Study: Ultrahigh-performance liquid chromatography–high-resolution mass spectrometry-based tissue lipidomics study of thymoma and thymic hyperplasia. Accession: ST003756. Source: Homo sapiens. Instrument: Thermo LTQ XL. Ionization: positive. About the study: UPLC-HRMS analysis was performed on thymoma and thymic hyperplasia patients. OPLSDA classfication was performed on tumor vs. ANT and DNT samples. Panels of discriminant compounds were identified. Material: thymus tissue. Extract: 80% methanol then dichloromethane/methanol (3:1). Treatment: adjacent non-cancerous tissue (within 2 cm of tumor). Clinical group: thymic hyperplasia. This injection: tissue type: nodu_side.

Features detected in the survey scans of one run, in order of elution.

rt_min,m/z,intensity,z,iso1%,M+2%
8.81,786.375,1.9e4,2,105,-
8.81,800.646,1.6e4,-,-,-
8.81,786.308,1.4e4,2,149,-
8.81,786.262,1.3e4,-,-,-
8.81,787.800,1.2e4,-,-,-
8.81,787.016,1.0e4,-,-,-
8.81,618.262,1.0e4,-,-,-
8.81,241.512,9.8e3,-,-,-
8.83,786.684,6.8e4,1,61,25
8.83,788.635,3.4e4,-,-,-
8.83,760.649,2.5e4,1,50,-
8.83,902.568,1.9e4,1,70,-
8.83,786.835,1.8e4,1,67,-
8.83,783.639,1.8e4,-,-,-
8.83,786.214,1.3e4,-,-,-
8.83,793.048,1.0e4,-,-,-
8.83,790.176,8.7e3,-,-,-
8.84,786.502,4.5e4,1,62,-
8.84,787.531,4.4e4,-,-,-
8.84,786.759,3.4e4,-,-,-
8.84,786.472,3.1e4,3,89,-
8.84,785.598,2.7e4,-,-,-
8.84,786.280,2.2e4,1,42,-
8.84,786.391,2.2e4,2,76,-
8.84,786.826,2.2e4,1,58,-
8.84,786.933,1.3e4,-,-,-
8.84,787.283,1.2e4,-,-,-
8.84,786.951,1.1e4,3,81,-
8.84,761.543,1.1e4,-,-,-
8.84,788.761,1.0e4,-,-,-
8.84,636.546,9.9e3,-,-,-
8.84,283.839,7.4e3,-,-,-
8.84,267.983,6.7e3,-,-,-
8.84,283.548,6.3e3,-,-,-
8.86,715.547,3.9e4,1,19,-
8.86,786.928,1.5e4,-,-,-
8.86,786.860,1.3e4,2,55,-
8.86,760.689,1.2e4,-,-,-
8.86,787.043,9.7e3,-,-,-
8.86,198.214,8.9e3,-,-,-
8.86,603.503,7.9e3,-,-,-
8.86,452.482,7.1e3,-,-,-
8.87,764.559,2.4e4,1,58,-
8.87,842.579,2.1e4,-,-,-
8.87,412.777,1.3e4,-,-,-
8.87,541.537,7.2e3,-,-,-
8.89,787.546,4.7e4,-,-,-
8.89,787.557,3.4e4,-,-,-
8.89,760.526,3.0e4,-,-,-
8.89,906.609,1.6e4,-,-,-
8.89,786.892,1.5e4,-,-,-
8.89,788.680,1.1e4,-,-,-
8.89,688.528,9.8e3,-,-,-
8.89,786.246,7.9e3,-,-,-
8.90,788.645,1.6e4,-,-,-
8.90,811.649,1.3e4,-,-,-
8.90,966.061,1.2e4,-,-,-
8.90,577.488,1.2e4,-,-,-
8.90,760.680,1.0e4,-,-,-
8.90,784.638,9.6e3,-,-,-
8.90,618.281,8.2e3,-,-,-
8.90,230.175,7.1e3,-,-,-
8.90,577.499,6.6e3,-,-,-
8.92,198.296,3.3e4,-,-,-
8.92,812.630,2.6e4,-,-,-
8.92,238.095,7.8e3,-,-,-
8.93,785.588,2.6e4,-,-,-
8.93,787.537,2.3e4,-,-,-
8.93,200.167,2.3e4,-,-,-
8.93,540.534,1.9e4,-,-,-
8.93,800.662,1.2e4,-,-,-
8.93,786.834,1.1e4,-,-,-
8.93,760.486,1.0e4,-,-,-
8.93,760.496,7.8e3,-,-,-
8.93,706.577,7.7e3,-,-,-
8.93,780.636,7.0e3,-,-,-
8.95,721.548,8.6e3,-,-,-
8.95,746.626,7.7e3,-,-,-
8.95,660.556,7.6e3,-,-,-
8.96,796.571,1.3e4,-,-,-
8.96,627.510,1.1e4,-,-,-
8.96,786.849,1.1e4,-,-,-
8.96,1166.776,1.0e4,-,-,-
8.96,811.650,9.6e3,-,-,-
8.96,732.555,8.2e3,-,-,-
8.96,791.536,8.2e3,-,-,-
8.96,520.507,7.7e3,-,-,-
8.96,315.451,7.5e3,-,-,-
8.96,663.454,7.3e3,-,-,-
8.96,880.590,7.2e3,-,-,-
8.96,241.519,7.1e3,-,-,-
8.96,835.603,6.7e3,-,-,-
8.98,200.168,2.0e4,-,-,-
8.98,759.610,1.8e4,-,-,-
8.98,658.541,1.4e4,1,52,-
8.98,734.607,1.0e4,-,-,-
8.98,794.623,9.8e3,-,-,-
8.98,338.330,9.5e3,-,-,-
8.98,763.532,9.4e3,-,-,-
8.98,192.141,7.7e3,-,-,-
8.98,705.592,7.4e3,-,-,-
8.99,609.528,7.4e3,-,-,-
8.99,578.501,6.6e3,-,-,-
9.01,768.493,1.3e4,-,-,-
9.01,628.515,1.0e4,-,-,-
9.01,806.507,6.3e3,-,-,-
9.02,786.522,2.6e4,-,-,-
9.02,384.335,1.2e4,-,-,-
9.02,768.622,1.2e4,-,-,-
9.02,768.685,9.0e3,-,-,-
9.02,787.770,8.8e3,-,-,-
9.02,760.695,8.0e3,-,-,-
9.02,810.521,7.2e3,-,-,-
9.04,882.605,2.6e4,1,58,-
9.04,768.524,2.4e4,1,51,-
9.04,200.163,2.1e4,-,-,-
9.04,798.540,8.5e3,-,-,-
9.04,761.539,8.0e3,-,-,-
9.04,933.624,7.3e3,-,-,-
9.05,810.649,2.9e4,-,-,-
9.05,810.567,1.5e4,-,-,-
9.05,798.625,1.4e4,-,-,-
9.05,429.369,1.3e4,-,-,-
9.05,627.499,1.2e4,1,58,-
9.05,800.656,1.2e4,-,-,-
9.05,810.670,1.0e4,-,-,-
9.05,1167.777,9.1e3,-,-,-
9.05,825.617,8.4e3,-,-,-
9.05,761.524,7.5e3,-,-,-
9.05,884.520,7.2e3,1,60,-
9.05,171.992,6.3e3,-,-,-
9.07,758.607,4.8e4,-,-,-
9.07,338.332,9.3e3,-,-,-
9.07,746.612,7.3e3,-,-,-
9.08,618.301,6.7e3,-,-,-
9.08,596.524,6.6e3,-,-,-
9.10,708.511,2.2e4,1,52,-
9.10,603.515,9.8e3,-,-,-
9.10,662.571,8.6e3,-,-,-
9.10,776.606,8.2e3,-,-,-
9.10,769.605,6.5e3,-,-,-
9.10,423.306,6.3e3,-,-,-
9.11,786.506,1.8e4,-,-,-
9.11,384.356,1.3e4,-,-,-
9.11,932.620,1.2e4,-,-,-
9.11,782.606,1.0e4,-,-,-
9.13,427.388,8.9e3,-,-,-
9.14,810.653,2.2e4,-,-,-
9.14,384.362,8.1e3,-,-,-
9.14,766.536,7.6e3,-,-,-
9.16,822.635,2.6e4,-,-,-
9.16,582.592,1.6e4,1,48,-
9.17,786.543,3.2e4,-,-,-
9.17,789.627,1.6e4,-,-,-
9.17,407.332,1.3e4,-,-,-
9.19,718.617,1.1e4,-,-,-
9.19,796.637,8.2e3,-,-,-
9.19,786.927,6.2e3,-,-,-
9.21,760.565,2.7e4,-,-,-
9.21,823.639,1.4e4,-,-,-
9.21,384.337,1.2e4,-,-,-
9.21,786.784,1.2e4,1,50,-
9.22,584.561,2.1e4,1,44,-
9.22,786.465,1.1e4,-,-,-
9.22,718.518,9.2e3,-,-,-
9.22,120.044,8.3e3,-,-,-
9.24,786.513,1.9e4,1,52,-
9.24,812.634,1.8e4,-,-,-
9.24,791.582,1.8e4,-,-,-
9.24,795.624,1.2e4,-,-,-
9.24,572.442,7.4e3,-,-,-
9.24,618.288,7.3e3,-,-,-
9.25,786.818,8.0e3,-,-,-
9.25,788.658,7.3e3,-,-,-
9.27,786.489,2.1e4,1,53,-
9.27,786.725,1.8e4,-,-,-
9.28,718.597,2.2e4,-,-,-
9.28,794.624,2.0e4,-,-,-
9.28,718.606,2.0e4,-,-,-
9.28,552.534,1.6e4,1,38,-
9.28,740.559,1.4e4,-,-,-
9.28,778.584,9.0e3,-,-,-
9.28,786.800,7.9e3,-,-,-
9.30,787.481,9.1e3,-,-,-
9.30,189.097,8.4e3,-,-,-
9.31,752.583,9.5e3,-,-,-
9.31,786.829,8.0e3,-,-,-
9.31,786.449,7.7e3,-,-,-
9.33,760.565,2.7e4,1,65,-
9.33,791.542,1.7e4,-,-,-
9.33,787.544,1.7e4,-,-,-
9.33,786.466,1.4e4,-,-,-
9.33,744.635,1.2e4,-,-,-
9.33,744.674,9.8e3,-,-,-
9.33,810.578,8.8e3,-,-,-
9.33,809.667,8.4e3,-,-,-
9.33,606.516,6.3e3,-,-,-
9.34,790.496,1.0e4,-,-,-
9.34,906.602,9.7e3,-,-,-
9.34,605.494,6.9e3,-,-,-
9.36,786.564,6.6e4,-,-,-
9.36,787.638,4.4e4,-,-,-
9.36,198.293,2.6e4,-,-,-
9.36,790.522,2.0e4,1,47,-
9.36,200.161,1.5e4,-,-,-
9.36,812.576,1.4e4,-,-,-
9.36,791.597,1.2e4,-,-,-
9.36,745.523,9.1e3,-,-,-
9.36,719.608,8.5e3,-,-,-
9.37,747.599,4.9e4,-,-,-
9.37,793.567,3.4e4,-,-,-
9.37,790.531,2.5e4,1,38,-
9.37,792.583,2.2e4,-,-,-
9.37,812.592,2.1e4,-,-,-
9.37,716.550,2.1e4,-,-,-
9.37,812.650,1.9e4,-,-,-
9.37,745.536,1.2e4,-,-,-
9.37,688.205,1.1e4,-,-,-
9.37,734.601,1.0e4,-,-,-
9.37,618.304,8.5e3,-,-,-
9.37,734.538,7.4e3,-,-,-
9.37,835.601,7.3e3,-,-,-
9.39,786.530,2.4e4,-,-,-
9.39,200.163,2.2e4,-,-,-
9.39,603.518,1.6e4,1,58,-
9.39,812.558,1.3e4,-,-,-
9.39,605.528,1.3e4,-,-,-
9.39,688.197,1.3e4,-,-,-
9.39,800.646,1.1e4,-,-,-
9.39,878.552,1.0e4,-,-,-
9.39,151.035,9.8e3,-,-,-
9.39,776.612,6.9e3,-,-,-
9.40,820.619,3.8e4,1,51,-
9.40,198.296,2.8e4,-,-,-
9.40,813.549,1.6e4,-,-,-
9.40,771.577,1.2e4,-,-,-
9.40,186.149,8.2e3,-,-,-
9.40,745.651,7.6e3,-,-,-
9.42,816.573,4.9e4,1,72,20
9.42,787.572,2.3e4,-,-,-
9.42,1004.722,1.9e4,1,71,-
9.42,785.590,1.6e4,-,-,-
9.42,606.507,9.4e3,-,-,-
9.42,186.142,6.7e3,-,-,-
9.42,280.264,6.5e3,-,-,-
9.43,796.608,3.9e4,-,-,-
9.43,877.548,1.7e4,-,-,-
9.43,605.504,1.3e4,-,-,-
9.43,605.517,1.1e4,-,-,-
9.43,791.530,8.3e3,-,-,-
9.43,785.651,8.0e3,-,-,-
9.43,790.486,7.2e3,-,-,-
9.43,790.644,6.4e3,-,-,-
9.45,787.693,1.0e4,-,-,-
9.45,790.628,1.0e4,-,-,-
9.45,787.516,9.6e3,-,-,-
9.45,966.123,8.8e3,-,-,-
9.45,618.320,7.0e3,-,-,-
9.46,860.521,1.3e4,-,-,-
9.46,828.503,1.2e4,-,-,-
9.46,716.522,9.7e3,-,-,-
9.46,627.508,8.2e3,-,-,-
9.48,772.612,5.1e4,-,-,-
9.48,815.624,3.9e4,1,17,-
9.48,603.504,2.0e4,-,-,-
9.48,200.166,1.8e4,-,-,-
9.48,766.536,1.5e4,-,-,-
9.48,812.662,1.1e4,-,-,-
9.51,786.547,1.8e4,-,-,-
9.51,790.533,1.7e4,-,-,-
9.51,777.648,1.5e4,1,36,-
9.51,606.523,9.0e3,-,-,-
9.51,835.616,8.2e3,-,-,-
9.51,791.596,7.2e3,-,-,-
9.52,744.523,3.1e4,-,-,-
9.52,797.650,2.6e4,1,47,-
9.52,767.539,7.2e3,-,-,-
9.54,839.634,1.5e4,1,33,-
9.54,760.558,1.3e4,-,-,-
9.54,687.203,1.1e4,-,-,-
9.54,826.621,8.4e3,-,-,-
9.54,606.535,6.6e3,-,-,-
9.54,786.730,6.3e3,-,-,-
9.54,130.086,6.3e3,-,-,-
9.56,812.543,3.2e4,-,-,-
9.56,787.638,2.1e4,-,-,-
9.56,801.617,1.5e4,-,-,-
9.56,384.336,1.4e4,-,-,-
9.56,760.628,7.7e3,-,-,-
9.57,603.511,1.3e4,-,-,-
9.57,780.580,8.9e3,-,-,-
9.57,603.496,7.4e3,-,-,-
9.57,793.587,7.0e3,-,-,-
9.59,603.526,6.7e3,-,-,-
9.60,824.614,3.7e4,1,43,-
9.60,198.293,2.2e4,-,-,-
9.60,658.612,1.9e4,1,38,-
9.60,686.571,1.0e4,1,38,-
9.60,846.635,9.6e3,-,-,-
9.60,720.616,7.6e3,-,-,-
9.60,840.591,6.2e3,-,-,-
9.62,760.564,1.0e4,-,-,-
9.63,771.635,4.6e4,1,52,14
9.63,200.160,1.3e4,-,-,-
9.63,338.329,9.8e3,-,-,-
9.63,810.654,7.6e3,1,50,-
9.65,744.524,1.1e4,-,-,-
9.65,429.420,7.7e3,-,-,-
9.65,789.667,7.2e3,-,-,-
9.65,966.142,6.5e3,-,-,-
9.66,605.526,9.1e3,-,-,-
9.66,813.641,8.6e3,-,-,-
9.68,356.316,1.2e4,-,-,-
9.68,384.363,8.6e3,-,-,-
9.68,747.573,7.5e3,-,-,-
9.68,790.613,7.4e3,-,-,-
9.69,429.389,7.3e3,-,-,-
9.71,744.628,9.8e3,-,-,-
9.73,466.498,8.2e3,-,-,-
9.76,200.164,1.1e4,-,-,-
9.76,662.572,1.1e4,1,46,-
9.76,804.573,9.9e3,-,-,-
9.76,134.987,7.1e3,-,-,-
9.76,786.555,6.5e3,-,-,-
9.77,842.590,7.0e3,-,-,-
9.79,822.636,3.3e4,-,-,-
9.79,429.415,1.4e4,-,-,-
9.79,427.389,1.1e4,1,26,-
9.81,612.556,1.1e4,-,-,-
9.82,798.626,3.5e4,-,-,-
9.84,754.575,3.5e4,1,50,-
9.84,114.066,1.1e4,-,-,-
9.84,688.587,1.0e4,1,48,-
9.84,746.544,6.7e3,-,-,-
9.85,660.556,4.6e4,-,-,-
9.85,770.639,2.1e4,-,-,-
9.85,746.641,1.4e4,1,40,-
9.85,773.607,1.2e4,-,-,-
9.85,747.632,8.2e3,-,-,-
9.85,793.588,6.7e3,-,-,-
9.85,747.586,6.4e3,-,-,-
9.87,770.654,8.7e3,1,44,77
9.87,772.592,8.6e3,-,-,-
9.87,605.516,7.4e3,-,-,-
9.87,799.630,6.2e3,-,-,-
9.88,132.102,7.0e4,-,-,-
9.88,584.524,3.2e4,1,33,-
9.88,823.639,1.8e4,-,-,-
9.88,780.591,9.9e3,1,52,-
9.88,773.643,9.2e3,-,-,-
9.88,605.454,8.3e3,-,-,-
9.90,661.559,1.9e4,-,-,-
9.90,524.539,1.5e4,1,38,-
9.90,790.636,1.1e4,-,-,-
9.90,443.395,1.1e4,1,26,-
9.90,744.535,8.8e3,1,49,-
9.90,771.650,8.3e3,-,-,-
9.90,796.588,6.5e3,-,-,-
9.90,805.577,6.4e3,-,-,-
9.92,384.337,1.5e4,-,-,-
9.92,740.560,1.4e4,-,-,-
9.93,429.417,1.2e4,-,-,-
9.93,429.424,9.6e3,-,-,-
9.93,267.983,7.6e3,-,-,-
9.93,338.325,6.4e3,-,-,-
9.95,431.411,2.0e4,-,-,-
9.95,770.541,9.4e3,-,-,-
9.95,770.673,7.9e3,-,-,-
9.95,151.035,6.6e3,-,-,-
9.96,747.562,8.8e3,-,-,-
9.98,125.986,2.2e4,-,-,-
9.98,384.334,1.8e4,-,-,-
9.98,429.419,1.2e4,-,-,-
9.98,677.530,1.1e4,-,-,-
9.99,675.677,6.5e3,-,-,-
10.01,794.569,6.2e4,1,40,-
10.01,198.292,1.9e4,-,-,-
10.01,741.563,6.4e3,-,-,-
10.03,603.499,7.7e3,-,-,-
10.04,676.527,3.0e4,-,-,-
10.04,230.175,7.3e3,-,-,-
10.07,786.564,1.0e4,-,-,-
10.07,384.364,7.5e3,-,-,-
10.09,752.592,3.9e4,1,48,-
10.09,702.511,1.2e4,-,-,-
10.10,848.651,2.1e4,-,-,-
10.10,760.607,7.9e3,-,-,-
10.12,771.631,1.8e4,-,-,-
10.12,200.159,1.3e4,-,-,-
10.12,827.661,8.5e3,-,-,-
10.14,732.590,1.9e4,1,39,44
10.14,734.547,1.0e4,1,55,-
10.14,188.142,1.0e4,-,-,-
10.14,775.625,9.6e3,-,-,-
10.14,753.610,9.0e3,-,-,-
10.14,753.643,7.4e3,-,-,-
10.15,772.604,2.4e4,-,-,-
10.15,775.543,1.5e4,-,-,-
10.15,836.511,7.0e3,-,-,-
10.15,684.533,6.4e3,-,-,-
